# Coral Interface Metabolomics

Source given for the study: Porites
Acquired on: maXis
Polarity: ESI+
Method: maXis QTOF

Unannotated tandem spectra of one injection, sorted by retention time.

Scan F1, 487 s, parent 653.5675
strong (>30%): 339.286 337.271
medium (5-30%): 338.273 340.288
weak (<5%): 101.036 471.279

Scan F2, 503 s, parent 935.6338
strong (>30%): 479.311 480.310
medium (5-30%): 481.328 520.336 491.340 480.364 379.011 497.351 482.724 387.064 457.290 514.259 740.496 856.671 142.936 453.307 431.202 283.264

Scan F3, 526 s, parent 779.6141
strong (>30%): 365.301 366.304
medium (5-30%): 379.282 435.318 519.492 546.382 262.245 379.150 543.268 157.148 364.937 719.474 372.739 376.735 256.159 337.097 353.112 366.058

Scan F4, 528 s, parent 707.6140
strong (>30%): 365.301
medium (5-30%): 366.306 367.318
weak (<5%): 363.288 365.202 368.313

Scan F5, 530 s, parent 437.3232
strong (>30%): 437.318 340.161 105.070 215.256 241.189 98.980 133.074 273.152 195.102 270.308 298.112 149.941 205.120 319.299 305.221 214.256 339.157 254.134

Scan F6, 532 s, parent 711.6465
strong (>30%): 367.318
medium (5-30%): 368.321 365.303 366.305 367.378
weak (<5%): 369.324 101.039 368.788 257.071 261.234 45.942 285.703 347.275 367.261 111.041 111.113 157.069 179.106

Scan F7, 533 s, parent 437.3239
strong (>30%): 437.321
medium (5-30%): 95.080 331.295 203.181 125.028 242.284 378.904 131.077 186.223 398.062 222.156 184.203 275.850 319.165 373.303 291.084 124.024 132.087

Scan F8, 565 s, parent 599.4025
strong (>30%): 321.108 322.114
medium (5-30%): 545.342 216.076 111.116 248.214 191.118 168.039 263.055 261.083 153.088 217.085 120.083 206.163 415.245 256.823 363.177 143.084

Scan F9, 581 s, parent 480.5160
strong (>30%): 480.521
medium (5-30%): 256.262 184.074 270.139 257.270 69.081 309.753 321.899 442.894 213.112 361.332 471.570 88.073 184.891 241.116 317.335 327.195 424.375

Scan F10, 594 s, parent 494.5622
strong (>30%): 494.564
medium (5-30%): 242.283 182.973 207.100 243.293 267.123 341.180 179.057 123.115 158.036 280.154 366.175 271.108 364.166 83.932 357.997 202.848 335.254

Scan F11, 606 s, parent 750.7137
strong (>30%): 430.693 428.694 376.729 427.739 432.689 374.732 372.735 483.705 488.665 429.731 486.658
medium (5-30%): 425.741 316.781 423.746 370.740 482.746 254.820 434.688

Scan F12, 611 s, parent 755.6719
strong (>30%): 432.695 430.697 486.656 488.659 254.817 434.688 436.679
medium (5-30%): 376.727 374.741 427.742 256.818 380.795 245.724 383.764 428.700 546.625 380.735 378.732

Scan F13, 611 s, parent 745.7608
strong (>30%): 372.738 369.778 374.734 370.743 367.782 428.699 425.744 422.781 429.730 371.778
medium (5-30%): 198.856 423.741 478.747 316.774 427.738 318.775 432.687 314.783

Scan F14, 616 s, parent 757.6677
strong (>30%): 490.651 488.654 434.691 372.740 256.814
medium (5-30%): 428.703 548.613 436.704 486.656 254.821 544.619 430.695 314.779 487.688 432.687 436.680 438.685 258.812

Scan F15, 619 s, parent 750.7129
strong (>30%): 430.698 432.691 372.732 427.729 428.699 486.661 434.688 425.736 429.739
medium (5-30%): 374.732 256.819 258.813 370.746 485.697 254.822 376.733 483.699 371.768

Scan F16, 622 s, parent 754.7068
strong (>30%): 432.693 430.695 488.652 490.654 434.691 486.659 558.521 277.271 428.705
medium (5-30%): 276.266 546.619 256.820 374.733 436.684 485.700 541.664 259.237 376.738

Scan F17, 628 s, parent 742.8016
strong (>30%): 372.736 367.783 370.743 369.783 374.740 428.700 314.782 364.826 366.820
medium (5-30%): 316.771 477.776 198.860 365.783 420.789 419.818 425.744 478.747 424.785

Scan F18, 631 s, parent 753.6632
strong (>30%): 432.692 430.698 490.656 372.737 488.652 487.694 374.732 434.688 486.658
medium (5-30%): 376.732 428.700 256.820 258.821 427.733 425.737 370.740 485.686 436.699

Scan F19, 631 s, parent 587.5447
strong (>30%): 587.544
medium (5-30%): 206.885 256.811 233.028 485.319 124.089 151.094 167.050 244.842
weak (<5%): 287.201 469.376 232.994 295.081 295.145 170.093 190.047 229.106 254.053

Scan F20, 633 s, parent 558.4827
strong (>30%): 558.479
medium (5-30%): 537.502 80.945 477.406 258.810 532.357 89.056 151.085 148.058 386.177 168.065 256.258 168.039 391.317 497.276 519.479 328.912 211.102

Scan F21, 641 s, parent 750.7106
strong (>30%): 432.692 374.732 430.690 428.700 372.735 485.694 425.738 434.686 488.650 487.693 370.736 427.732 486.653 196.863 483.697
medium (5-30%): 376.729 254.820 423.744

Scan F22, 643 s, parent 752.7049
strong (>30%): 432.689 430.693 488.653 486.654 428.692 434.687
medium (5-30%): 483.699 429.735 374.732 427.731 487.685 544.601 436.686 376.725 485.694 381.750 198.854 314.780

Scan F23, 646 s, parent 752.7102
strong (>30%): 432.693 430.696 488.653 372.737 486.660
medium (5-30%): 434.691 254.819 374.731 428.700 376.730 256.820 485.697 483.699 429.734 427.736 436.680 487.693 314.779

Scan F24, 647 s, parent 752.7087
strong (>30%): 432.694 430.696 488.657 486.651 434.688 429.739 374.740 428.700 372.738
medium (5-30%): 254.820 376.728 436.680 487.692 378.731 256.820 483.691 481.698 485.692

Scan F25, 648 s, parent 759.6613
strong (>30%): 488.658 548.609 546.612 434.687 256.817 550.610 428.698 544.611
medium (5-30%): 432.691 374.731 486.657 312.780 436.689 314.778 430.697 210.078 372.752 441.720

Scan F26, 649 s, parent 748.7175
strong (>30%): 430.697 374.735 372.740 427.736 428.703 425.737 432.690 429.736 376.734
medium (5-30%): 312.787 256.818 483.699 367.777 371.775 486.664 314.775 196.863 428.753

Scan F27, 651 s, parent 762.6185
strong (>30%): 432.693 548.607 488.657 546.614 490.651 486.662 372.736 430.695 196.864 604.573 256.821
medium (5-30%): 552.604 550.606 434.689 428.698 544.619 258.814 385.908

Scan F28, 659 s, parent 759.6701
strong (>30%): 490.655 548.609 488.657 546.615 492.651 428.699 370.745 430.701 432.695 254.819 196.862 436.685
medium (5-30%): 494.651 256.821 434.699 372.742 550.618 258.817

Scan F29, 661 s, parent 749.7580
strong (>30%): 430.700 432.695
medium (5-30%): 483.695 376.737 427.738 428.702 370.742 374.741 372.738 480.744 486.662 369.784 429.733 484.732 488.666 434.689 487.687 258.815

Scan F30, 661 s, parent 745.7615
strong (>30%): 372.740 425.740 370.745 374.737 369.781 430.698 314.779
medium (5-30%): 373.215 367.783 423.741 427.743 374.783 422.785 316.781 478.742 428.709 483.699 480.742

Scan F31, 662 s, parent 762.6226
strong (>30%): 548.606 490.654 430.695 434.690 432.693 546.616 550.605 428.704 256.817 486.657 374.727
medium (5-30%): 254.826 606.556 314.782 258.811 370.738 376.727 198.859

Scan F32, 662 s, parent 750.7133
strong (>30%): 430.697 432.695 428.698 376.730 374.734 429.735 372.735 434.693 427.741 488.656
medium (5-30%): 254.823 430.752 486.661 370.727 483.701 196.867 485.692 480.763

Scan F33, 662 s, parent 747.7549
strong (>30%): 430.696 374.736 372.738 432.692 428.694 425.736
medium (5-30%): 427.736 371.770 422.794 483.699 369.782 376.730 370.738 485.701 314.781 125.084 426.770 429.739

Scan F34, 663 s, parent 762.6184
strong (>30%): 548.607 546.611 488.661 430.692 256.820 432.692
medium (5-30%): 428.698 552.601 254.826 550.600 604.567 372.733 486.661 602.565 606.567 314.778 258.809 489.930

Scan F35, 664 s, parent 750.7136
strong (>30%): 432.695 430.696 428.696 376.732 427.738 374.734 485.693 483.699
medium (5-30%): 370.736 486.657 256.820 429.726 482.735 372.738 434.694 314.775 316.779 312.777

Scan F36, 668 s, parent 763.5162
strong (>30%): 550.611 548.613 546.609 101.069 430.695 488.655 432.696 372.737 374.733 254.825 256.823 606.568
medium (5-30%): 98.069 552.609 434.693 486.660 428.695 604.567

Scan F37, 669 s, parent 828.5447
strong (>30%): 166.096 165.114
medium (5-30%): 167.097 163.099 124.085 164.119 162.100 141.001 125.063 165.082 166.937 169.108 77.042 427.260 233.034 376.728 283.033 346.921

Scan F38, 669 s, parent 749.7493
strong (>30%): 372.736 374.736 430.695 432.689 428.698 483.699 369.772 427.742 485.688 256.822 314.777 488.657
medium (5-30%): 370.744 258.810 376.730 198.861 425.735 478.735

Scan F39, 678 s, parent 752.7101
strong (>30%): 488.655 432.695 430.697 486.656 490.653 434.694 256.819 428.699
medium (5-30%): 254.825 376.728 485.697 487.696 372.735 258.816 541.660 374.733 538.713 543.688

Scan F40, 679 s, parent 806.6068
strong (>30%): 806.604
medium (5-30%): 146.053 198.860 330.932 107.960 630.576 566.993 729.923 361.242 227.166 804.843 249.003 258.817 315.187 377.235 212.055 371.172 152.002

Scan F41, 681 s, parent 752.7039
strong (>30%): 430.691 432.693 486.654 370.737
medium (5-30%): 372.734 376.726 483.697 434.690 485.695 490.655 254.822 429.730 428.696 256.820 538.684 436.671 431.734 481.692

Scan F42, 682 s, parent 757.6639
strong (>30%): 488.656 490.650 642.572 432.690 546.610 374.740 430.695 548.611 254.822 434.692 372.740 486.653
medium (5-30%): 643.588 436.684 196.859 256.818 485.693 432.764

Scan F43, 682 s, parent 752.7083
strong (>30%): 430.695 432.691 434.689 485.695 490.659 254.824 374.736
medium (5-30%): 427.732 376.728 486.656 436.680 604.567 429.736 256.821 425.739 431.736 192.084 483.695

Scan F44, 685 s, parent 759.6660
strong (>30%): 490.652 546.618 642.577 434.694 548.614 432.699 256.823 488.658
medium (5-30%): 430.702 258.816 544.613 428.706 254.821 487.700 644.602 376.730 486.668 370.739

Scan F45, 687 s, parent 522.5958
strong (>30%): 522.594
medium (5-30%): 198.856 233.023 270.320 243.817 256.835 359.688 291.303 291.117 117.089 85.096 227.005 254.818 208.892 134.107 285.154 234.022 504.424

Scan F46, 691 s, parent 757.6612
strong (>30%): 490.651 488.655 432.693 430.694 544.617 548.611 546.612 256.820
medium (5-30%): 254.822 372.737 486.656 314.780 434.689 642.572 550.608 543.656 376.736 436.683

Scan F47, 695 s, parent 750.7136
strong (>30%): 430.695 428.698 372.740 434.689 488.655 432.698 374.729
medium (5-30%): 486.659 485.695 429.733 256.820 376.731 258.822 427.739 314.788 487.706 316.776 155.107

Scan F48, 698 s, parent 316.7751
strong (>30%): 82.946 213.110 184.998 190.097 80.945 315.160 174.036 231.069 107.053 149.083 138.899 277.138 238.118 196.863 256.117 135.004 193.096 210.087

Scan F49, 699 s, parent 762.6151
strong (>30%): 548.605 546.610 432.692 490.652 430.694 550.601 370.740 256.818
medium (5-30%): 258.817 544.607 488.657 254.818 374.739 604.578 606.572 552.602 606.674 376.720

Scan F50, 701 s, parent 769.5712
strong (>30%): 256.819 430.696 490.656 254.822 610.556 432.699 372.731 374.737 434.689 312.781 548.612 486.657 314.776 316.775
medium (5-30%): 606.559 554.605 198.858 606.618

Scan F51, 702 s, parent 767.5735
strong (>30%): 430.689 550.606 432.691 488.651 258.814 434.689 254.818 608.565 552.603 374.734 602.569 314.786 546.613 548.615 428.691 606.569 316.768
medium (5-30%): 256.821

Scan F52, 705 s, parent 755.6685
strong (>30%): 488.657 490.652 432.692 430.696 544.610 486.663
medium (5-30%): 546.620 428.692 370.741 233.022 256.820 487.690 436.692 434.694 196.866 438.691 312.769 372.737

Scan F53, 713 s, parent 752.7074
strong (>30%): 432.695 430.697 488.654 490.653 196.863 485.698 434.689
medium (5-30%): 372.737 254.818 427.741 487.691 256.818 486.660 484.736 378.725 314.784 436.691 376.733

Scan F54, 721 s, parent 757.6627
strong (>30%): 488.653 490.651 434.691 432.693 546.609 492.653
medium (5-30%): 430.696 428.698 372.736 254.822 544.619 374.730 436.693 486.655 376.732 548.610 485.695 490.595

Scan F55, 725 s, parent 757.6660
strong (>30%): 488.656 546.615 430.693 434.692 548.603 428.701 254.824 544.613 486.661 372.736
medium (5-30%): 258.820 256.819 376.733 432.693 488.383 439.731 253.146 260.814

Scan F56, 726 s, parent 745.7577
strong (>30%): 372.737 430.694 316.781 371.770 367.787 369.778 376.737
medium (5-30%): 370.742 427.742 428.699 314.777 374.734 659.109 476.752 256.820 200.857 432.680 483.700

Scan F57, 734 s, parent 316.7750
strong (>30%): 315.183 213.108 82.942 140.899 107.080 170.037 287.237 261.112 80.943 203.056 257.099 256.112 199.151 231.118 198.868 107.056 189.076 166.078

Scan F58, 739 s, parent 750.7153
strong (>30%): 430.695 432.696 488.653 427.737 374.736 428.701
medium (5-30%): 485.694 482.728 429.732 372.739 376.740 480.744 486.657 434.692 370.745 256.817 487.698 535.767

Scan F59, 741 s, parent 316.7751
strong (>30%): 315.191 256.117 315.246 166.135 82.941 213.103 191.121 165.841 232.132 238.105 80.945 138.909 153.100 282.329 140.904 301.123 256.819 221.120

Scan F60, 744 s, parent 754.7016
strong (>30%): 488.655 434.691 432.697 372.734 430.693 485.693 486.654 487.694 256.821 196.860 254.824 492.654 260.816 429.730 428.701
medium (5-30%): 544.619 358.152 494.526

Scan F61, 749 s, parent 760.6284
strong (>30%): 548.613 550.605 490.655 546.614 430.698 254.825 434.698 488.658 256.818 432.695 372.742 543.641
medium (5-30%): 258.813 428.695 587.558 376.729 486.661 436.681

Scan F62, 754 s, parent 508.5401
strong (>30%): 508.541
medium (5-30%): 256.256 505.328 272.963 198.861 335.194 473.770 223.876 284.285 254.240 217.008 285.298 337.192 218.137 82.940 231.005 238.955 216.920

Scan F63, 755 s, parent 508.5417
strong (>30%): 508.540
medium (5-30%): 256.263 285.294 82.945 80.946 254.275 132.072 188.138 179.112 468.218 93.112 138.846 242.282 382.893 478.107 506.419 104.010 359.159

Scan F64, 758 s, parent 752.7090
strong (>30%): 488.654 709.387 432.694 430.695 711.386 710.381 434.690 486.652 490.655 374.737 372.739
medium (5-30%): 483.692 256.819 712.381 428.698 312.784 314.781 376.722

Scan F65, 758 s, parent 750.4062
strong (>30%): 709.378 430.696 432.694 711.376 483.703 372.735 710.376 429.725 374.738 428.697 427.741 434.689
medium (5-30%): 712.375 256.817 314.780 488.660 485.698 254.822

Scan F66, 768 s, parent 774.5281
strong (>30%): 254.821 256.821 430.696 372.740 374.733 432.700 488.652 258.817 314.783 434.689 370.741
medium (5-30%): 492.651 138.905 548.617 668.523 376.740 645.589 664.540

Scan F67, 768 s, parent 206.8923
strong (>30%): 150.065 124.085
medium (5-30%): 150.090 165.113 107.059 166.094 125.083 109.070 175.087 69.025 151.100 164.079 84.042 123.089 148.103 162.095 163.097 95.058

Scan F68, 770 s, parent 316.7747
strong (>30%): 80.947 237.118 82.946 216.126 211.099 149.056 256.112 203.109 215.121 189.117 198.858 213.109 196.863 138.901 251.189 236.104 169.032 238.102

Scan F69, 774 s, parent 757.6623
strong (>30%): 490.652 488.654 644.595 546.616 430.699
medium (5-30%): 434.693 432.695 372.737 370.741 548.620 644.662 256.818 486.655 544.610 428.699 645.598 258.810 490.712

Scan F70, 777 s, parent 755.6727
strong (>30%): 488.656 546.615 486.658 432.695 434.689 430.695 258.816 256.818
medium (5-30%): 644.595 544.614 428.700 314.780 254.823 485.699 196.861 492.651 429.741 302.715

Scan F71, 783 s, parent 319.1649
strong (>30%): 319.165 278.140 213.110 237.114
medium (5-30%): 212.113 123.084 172.083 196.088 215.121 95.066 173.044 272.141 302.139 305.179 204.148 204.116 280.038 219.155

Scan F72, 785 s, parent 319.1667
strong (>30%): 319.166
medium (5-30%): 237.109 213.109 261.114 238.111 317.122 239.109 46.062 173.097 223.093 214.108 149.052 278.139 212.103 217.141 240.126 262.115 164.023

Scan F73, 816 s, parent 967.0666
strong (>30%): 922.009
medium (5-30%): 115.033 923.005 854.723 96.922 687.489 767.620 309.214 814.740 125.037 822.493 566.664 777.643 798.812 843.474 840.699 940.070 293.213
